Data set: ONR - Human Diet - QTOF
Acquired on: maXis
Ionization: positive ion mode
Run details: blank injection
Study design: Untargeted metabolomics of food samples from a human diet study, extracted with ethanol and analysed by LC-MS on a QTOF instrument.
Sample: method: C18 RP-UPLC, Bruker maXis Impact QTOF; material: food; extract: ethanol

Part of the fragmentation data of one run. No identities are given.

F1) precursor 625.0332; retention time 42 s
622.029;100
623.031;19
540.006;12
477.991;4
558.017;4
455.987;3
475.993;2
393.970;2
415.972;1
413.977;1
331.955;1
541.010;1

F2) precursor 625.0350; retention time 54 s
622.029;100
623.032;18
540.007;11
477.990;4
558.016;4
475.993;3
393.972;2
455.987;2
331.953;2
415.974;2
413.976;1
541.010;1
351.960;1

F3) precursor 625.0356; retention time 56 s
622.029;100
623.031;17
540.008;11
477.990;4
558.017;3
475.995;3
393.971;2
455.989;2
541.008;1
331.955;1
351.961;1
413.977;1
415.974;1

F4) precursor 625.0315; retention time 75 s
622.029;100
623.032;17
540.006;11
477.990;4
558.017;3
393.972;2
475.996;2
455.988;2
415.974;2
413.977;1
541.009;1
331.953;1

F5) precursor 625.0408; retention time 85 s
622.029;100
623.031;18
540.006;13
558.018;4
477.991;4
393.971;3
475.993;2
455.986;2
415.973;2
413.978;2
331.954;1
541.011;1
289.942;1

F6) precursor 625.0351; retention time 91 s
622.029;100
623.033;17
540.005;11
477.990;4
558.018;3
393.972;2
475.993;2
455.987;2
415.973;2
541.008;1
331.956;1
413.978;1

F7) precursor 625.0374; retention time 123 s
622.029;100
623.033;18
540.006;12
477.990;4
558.018;3
393.972;3
475.992;2
455.987;2
413.977;2
331.954;1
541.009;1
415.973;1
351.962;1

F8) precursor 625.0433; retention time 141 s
622.029;100
623.032;17
540.007;11
477.989;5
558.016;3
393.972;2
475.994;2
455.989;2
415.972;2
541.012;2
413.976;1
331.955;1

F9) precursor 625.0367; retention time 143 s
622.029;100
623.032;18
540.006;12
477.990;4
558.017;4
393.970;3
475.995;3
455.988;2
541.011;2
413.979;2
331.954;1
415.972;1

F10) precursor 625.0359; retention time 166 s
622.029;100
623.033;18
540.006;12
477.991;4
558.019;3
393.970;3
475.994;2
455.988;2
541.008;1
413.977;1
415.973;1

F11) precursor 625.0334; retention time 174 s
622.029;100
623.032;17
540.007;11
477.989;4
558.015;3
475.995;3
393.972;2
455.991;2
541.012;2
413.977;2
415.973;1
331.954;1

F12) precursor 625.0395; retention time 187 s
622.029;100
623.032;17
540.006;11
477.990;4
558.018;3
475.994;3
393.973;2
455.990;2
415.973;2
541.009;1
413.977;1
331.955;1
351.963;1

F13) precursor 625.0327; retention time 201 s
622.029;100
623.032;17
540.006;11
477.991;4
558.018;3
475.995;2
393.971;2
455.987;2
415.973;2
413.977;1
331.955;1
541.010;1

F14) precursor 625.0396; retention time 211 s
622.029;100
623.032;18
540.006;12
477.989;4
558.018;3
393.971;3
455.990;2
475.995;2
413.977;2
541.009;2
351.961;1
415.972;1
331.953;1

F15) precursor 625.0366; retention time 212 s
622.029;100
623.032;18
540.006;11
558.016;4
477.991;3
393.972;3
475.994;2
455.986;2
541.009;2
413.978;2
415.974;1
331.954;1
351.961;1

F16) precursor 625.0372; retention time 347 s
622.029;100
623.031;18
540.006;11
477.990;5
558.018;3
393.971;3
455.987;2
475.994;2
415.974;2
413.978;1
541.011;1
331.955;1

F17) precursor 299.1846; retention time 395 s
284.295;100
106.087;90
88.076;62
102.093;39
299.181;35
258.278;34
158.928;29
168.964;23

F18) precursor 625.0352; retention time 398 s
622.029;100
623.033;18
540.007;12
477.990;4
558.018;4
393.971;3
475.993;3
455.988;2
413.976;2
541.006;1
331.954;1
415.974;1

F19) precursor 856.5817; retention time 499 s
283.020;100
673.522;23
798.496;17
856.573;16
577.519;14
146.981;10
797.526;9
601.521;7
651.534;6
674.532;6
675.524;6
502.326;6

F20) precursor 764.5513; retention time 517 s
184.074;100
146.981;15
164.008;13
705.480;11
185.077;9
577.521;9
764.549;7
761.589;6
186.079;5
605.543;5
706.485;5
627.536;4
86.096;4
762.595;4
559.509;3
585.490;3
707.502;2
120.965;2
279.267;2
709.477;2
578.525;2
267.272;2

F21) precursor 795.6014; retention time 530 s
184.074;100
146.983;13
735.493;8
611.502;8
185.074;5
589.517;4
612.508;2
792.546;2
737.503;2
792.490;2
736.499;2
590.522;2
86.098;2

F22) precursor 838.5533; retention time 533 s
184.074;100
577.518;76
578.522;34
185.077;11
579.525;10
835.597;6
265.252;6
780.554;5
836.617;5
125.000;4
721.475;4
575.505;4
576.505;3
653.549;3
109.102;3
111.118;3
313.275;3
86.098;2
239.237;2
186.078;2
146.978;2
207.996;2

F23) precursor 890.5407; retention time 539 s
627.534;100
832.581;84
341.306;58
628.542;51
833.584;44
773.515;33
649.526;29
146.984;25
629.538;22
283.022;16
890.536;13
650.525;13
834.590;12
342.309;11
774.525;11
203.177;7
269.227;6
835.583;6
631.557;5
775.514;5
95.088;5
651.529;5

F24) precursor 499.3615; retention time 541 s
499.361;100
256.265;4

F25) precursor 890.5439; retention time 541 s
627.534;100
832.581;96
773.509;40
628.539;39
833.585;37
341.306;32
649.516;31
774.512;29
629.540;16
146.981;15
890.544;13
650.530;11
342.309;10
283.018;10
834.581;9
267.274;8
395.313;8
630.544;7
806.573;7
631.561;6
343.312;5
203.179;5

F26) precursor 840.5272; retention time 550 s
577.519;100
184.074;50
578.521;44
782.569;34
783.572;18
723.495;15
146.982;13
599.499;12
579.525;7
784.568;6
239.240;6
185.076;6
837.608;5
265.256;5
780.545;4
526.326;4
653.558;4
724.505;4
313.270;3
339.284;3
186.079;3
580.528;3

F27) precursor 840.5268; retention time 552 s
577.521;100
184.074;71
782.568;44
578.523;41
146.983;21
783.572;20
723.494;18
599.500;14
239.237;12
579.526;11
724.501;9
185.076;8
86.097;7
837.614;5
840.531;5
780.555;4
784.578;4
600.503;4
653.554;4
265.253;4
836.613;3
313.269;3

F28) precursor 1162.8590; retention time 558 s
782.567;100
783.572;54
184.074;44
723.497;30
784.576;18
146.982;17
599.501;13
724.498;11
600.507;9
760.583;9
577.514;7
780.542;6
761.581;5
86.096;5
832.587;5
810.595;4
808.585;4
756.552;3
773.515;3
725.495;3
833.593;3
185.077;3

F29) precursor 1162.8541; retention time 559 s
782.568;100
783.572;45
184.074;37
723.494;26
146.983;17
599.502;15
784.569;15
724.495;9
760.585;7
600.508;7
577.525;5
761.590;4
786.599;4
808.580;4
810.599;3
785.580;3
601.510;3
781.560;3
86.099;3
780.559;3
809.580;3
198.092;3

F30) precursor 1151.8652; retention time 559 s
184.074;100
782.569;68
760.582;38
783.569;34
761.588;24
723.494;21
146.982;15
599.502;14
724.498;9
784.568;9
577.519;8
185.078;7
600.501;6
86.097;5
832.591;4
578.531;3
762.589;3
833.577;3
785.578;3
808.584;3
725.512;2
763.587;2

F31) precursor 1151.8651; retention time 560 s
184.074;100
782.563;56
783.571;34
760.585;30
723.492;18
761.585;15
146.982;15
599.504;11
724.501;9
577.521;8
784.570;7
185.077;6
600.506;5
578.520;5
762.599;3
697.471;3
184.046;3
601.511;2
756.551;2
186.076;2
785.572;2
782.488;2

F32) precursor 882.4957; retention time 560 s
305.981;100
882.493;43
283.019;24
627.536;24
306.981;18
286.993;17
184.074;9
341.305;8
307.981;8
603.529;6
782.560;6
303.986;6
504.351;5
628.544;5
95.087;4
203.182;4
783.573;4

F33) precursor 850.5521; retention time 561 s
782.568;100
783.570;61
146.981;39
723.492;35
504.343;29
599.503;28
184.075;27
577.519;19
478.328;19
724.497;18
600.508;11
784.579;10
578.523;10
505.355;9
790.534;8
791.545;7
275.971;6
293.984;6
599.440;5
785.575;5

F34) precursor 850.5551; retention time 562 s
782.565;100
723.490;39
783.572;31
184.074;22
724.499;20
146.982;16
790.528;15
577.519;14
504.351;14
784.569;14
599.500;11
600.514;8
578.523;8
478.334;5
86.098;5
275.966;5
599.450;5
505.356;5
848.621;4
725.502;4
601.505;4
785.575;4

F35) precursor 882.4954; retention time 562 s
305.982;100
882.497;38
283.019;26
627.534;8
286.989;8
782.569;7
306.983;7
504.343;7
577.513;6
341.308;6
307.982;6
628.539;6
603.542;5
303.989;5
578.522;4
880.508;4
599.513;4
783.557;4
478.331;3
104.106;3
83.086;3
579.534;3

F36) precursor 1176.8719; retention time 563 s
184.074;100
782.568;96
783.569;71
723.492;28
760.585;26
808.581;22
146.983;19
599.503;17
810.602;17
832.580;16
784.568;16
724.498;12
809.586;10
774.515;10
749.506;10
86.097;9
773.512;9
603.537;8
577.528;7
811.622;7
725.511;7
833.587;6

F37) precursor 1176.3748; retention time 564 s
184.074;100
782.569;91
783.572;45
760.581;26
146.983;25
808.583;21
723.491;20
810.600;15
599.505;13
577.516;11
832.585;11
724.500;10
761.594;9
784.577;9
600.508;9
809.586;8
811.602;7
603.537;6
649.512;6
833.584;6
749.503;6
86.096;5

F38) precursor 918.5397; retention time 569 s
782.564;100
723.497;36
783.572;30
146.982;22
599.499;21
184.074;12
724.494;11
577.519;9
784.573;8
325.002;6
600.504;6
86.098;5
774.527;4
605.541;4

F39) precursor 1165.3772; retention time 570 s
782.567;100
184.074;63
783.569;51
723.497;26
146.982;22
599.500;14
784.569;12
724.500;11
808.581;11
760.590;10
600.504;9
577.515;7
761.582;6
578.527;5
809.587;4
786.591;4
86.097;4
749.515;4
504.339;3
756.549;3
810.588;3
198.089;2

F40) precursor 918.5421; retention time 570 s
782.566;100
783.571;39
723.494;32
146.982;25
599.502;18
724.495;18
577.511;12
600.517;10
325.007;6
725.501;6
784.586;5
808.592;4

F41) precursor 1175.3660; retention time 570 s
782.568;100
184.073;69
783.569;40
808.583;24
723.499;23
760.587;22
761.588;21
146.980;20
832.587;15
599.495;15
809.579;14
810.597;13
784.568;12
811.611;10
577.516;8
724.497;8
86.097;7
749.532;6
833.581;5
578.535;5
343.999;5
773.504;4

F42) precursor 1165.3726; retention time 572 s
782.568;100
184.074;59
783.571;34
146.981;23
723.495;20
599.504;16
760.585;14
784.574;14
724.501;12
808.578;10
600.502;8
577.521;7
761.587;7
786.593;5
578.525;5
809.590;4
810.606;4
725.507;3
601.504;3
198.089;3
788.616;2
504.351;2

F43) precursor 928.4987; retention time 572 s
184.074;100
782.566;36
760.584;36
305.982;28
783.570;20
761.591;17
723.498;9
784.569;8
882.495;8
599.497;8
724.496;7
146.984;5
883.491;5
325.001;5
790.536;5
756.560;4
577.519;4
281.010;4
884.491;4

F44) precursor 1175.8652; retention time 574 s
184.074;100
782.567;89
783.568;53
723.495;26
808.589;26
761.587;23
599.495;23
146.982;18
760.585;15
809.586;14
749.512;12
810.598;12
784.576;11
86.096;9
832.588;7
185.082;5
724.513;5
833.583;5
577.523;5
786.592;5
762.583;5
600.516;5

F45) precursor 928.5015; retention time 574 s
184.074;100
760.584;21
761.587;16
782.570;16
783.559;16
478.336;13
599.506;11
305.983;10
504.351;10
882.491;9
185.075;9
723.492;8
784.575;8
577.521;8
86.096;7
479.339;7
306.981;6
724.492;6
883.504;6
808.593;5
790.535;5
560.259;5

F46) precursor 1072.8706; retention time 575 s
496.360;100
1072.872;52
782.562;25
497.363;24
498.365;12
723.494;12
783.570;9
599.506;7
600.503;6
724.502;6
86.096;5

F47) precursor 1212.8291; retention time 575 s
782.568;100
184.073;57
783.570;37
723.492;21
760.578;17
146.982;15
599.498;13
808.576;12
724.503;12
784.574;10
882.488;8
761.592;7
86.098;7
809.574;6
577.520;6
305.982;6
786.601;5
600.498;5
725.504;5
810.572;4
749.511;4
185.078;4

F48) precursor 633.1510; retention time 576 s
633.149;100
357.070;11
355.069;8
223.065;6
356.073;6
358.070;5
225.061;4
267.001;4
371.099;4
299.065;4
361.025;3
301.062;3
268.000;3
285.012;3
283.053;3
286.011;2
224.068;2
281.057;2
287.011;2
373.099;2
343.013;2
431.089;2

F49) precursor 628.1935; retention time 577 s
355.071;100
223.064;53
299.063;38
285.012;36
356.071;35
281.052;26
357.067;22
341.020;20
359.028;18
371.102;18
266.999;17
225.047;15
207.034;11
73.047;11
429.088;11
224.065;10
149.046;9
300.064;8
372.102;7
268.002;7
286.009;7
373.095;6

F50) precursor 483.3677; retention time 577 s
483.367;100
283.265;12
228.235;11
256.266;8
481.252;5
255.241;5
200.202;4

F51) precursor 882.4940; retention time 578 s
305.982;100
882.496;42
306.983;15
283.020;13
307.985;5
303.986;5
627.538;4
104.108;4
880.490;4
577.521;3
603.541;3
341.306;3
184.075;2
146.982;2
504.346;2
286.994;2
782.557;2
603.259;1
284.027;1
277.965;1
395.318;1

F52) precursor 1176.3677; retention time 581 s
184.074;100
782.564;90
783.572;63
808.579;47
146.982;43
723.496;30
761.588;24
760.583;23
809.584;20
724.496;17
784.571;14
599.502;12
786.594;12
810.596;11
625.524;10
600.506;10
749.509;9
86.097;8
626.518;8
785.576;7
811.616;7
832.581;7

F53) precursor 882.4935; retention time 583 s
305.981;100
882.491;34
306.982;15
283.020;11
303.988;7
286.992;5
104.108;4
577.525;4
307.985;3
782.566;2
603.528;2
184.078;2
760.586;1
880.516;1
246.907;1
578.523;1
604.549;1
880.478;1
341.305;1
627.538;1
783.570;1
613.495;1

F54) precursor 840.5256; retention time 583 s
577.519;100
782.566;79
184.073;77
578.521;52
783.568;41
146.982;29
723.492;27
599.501;21
262.053;15
724.496;13
840.532;11
265.258;9
579.522;9
86.098;7
784.576;6
653.546;6
239.239;6
837.598;6
135.117;6
600.513;5
838.640;5
725.522;5

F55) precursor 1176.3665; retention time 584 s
184.074;100
782.572;97
783.573;52
808.588;40
723.491;26
809.590;23
786.612;17
599.503;16
784.571;15
760.579;15
761.586;14
146.983;13
600.504;12
749.511;11
724.507;11
577.523;10
832.596;8
810.591;7
811.603;7
626.525;7
625.528;5
750.519;5

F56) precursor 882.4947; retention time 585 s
305.982;100
882.492;42
306.982;18
283.019;8
303.986;7
307.982;5
104.107;3
880.489;3
627.532;3
184.075;2
577.514;2
286.993;2
603.525;2
288.976;2
599.506;1
782.562;1
604.533;1
289.983;1
246.904;1
479.336;1
146.981;1
628.544;1

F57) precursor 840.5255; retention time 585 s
577.519;100
184.074;66
782.566;59
578.524;55
723.490;31
783.569;30
599.505;16
724.496;14
146.981;14
579.527;12
262.048;11
600.506;9
239.237;8
784.577;8
840.520;7
837.616;7
313.276;7
478.332;6
655.562;5
653.545;4
207.998;4
185.077;4

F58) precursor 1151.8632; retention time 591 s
184.074;100
782.567;54
760.587;30
761.589;20
146.983;18
783.570;17
723.494;14
599.499;9
784.577;7
185.077;7
724.493;6
762.588;4
756.545;4
600.501;3
577.521;3
725.500;3
86.096;3
198.087;3
809.589;3
883.485;2
780.544;2
405.900;2

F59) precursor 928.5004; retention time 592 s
184.074;100
760.591;25
782.571;13
305.979;11
761.592;11
723.489;6
784.577;5
783.573;4
762.593;4
883.487;4
185.075;4
882.493;4
504.339;3
146.983;3
599.491;3
808.585;3
809.573;2
186.079;2
325.001;2
758.582;2
600.520;2

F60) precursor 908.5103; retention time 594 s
305.981;100
908.508;46
283.022;17
306.981;14
782.568;14
286.992;10
783.580;8
906.532;7
146.983;6
627.531;6
603.532;4
104.109;4
307.985;4
649.515;4

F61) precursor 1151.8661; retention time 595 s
184.074;100
782.568;41
760.585;33
783.570;27
723.495;17
761.587;17
146.984;11
784.574;11
724.503;9
599.501;9
577.520;5
762.591;5
185.078;5
882.492;4
600.503;3
725.496;2
758.567;2
578.523;2
86.096;2
785.581;2
786.620;2

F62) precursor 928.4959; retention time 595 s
184.074;100
760.589;31
782.563;15
305.978;14
761.584;14
783.571;8
599.504;7
882.487;6
185.077;5
146.984;5
883.489;4
762.589;4
723.499;4
306.985;4
784.565;4
884.493;3
325.004;2
808.582;2
577.518;2

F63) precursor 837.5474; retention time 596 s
577.520;100
184.074;88
578.525;41
782.562;32
146.982;23
723.490;16
783.566;14
579.525;10
599.502;9
262.053;9
650.514;7
207.997;7
239.236;6
835.603;6
313.271;5
834.589;5
185.076;5
600.503;5
265.253;4
653.553;4
575.510;4
86.098;4
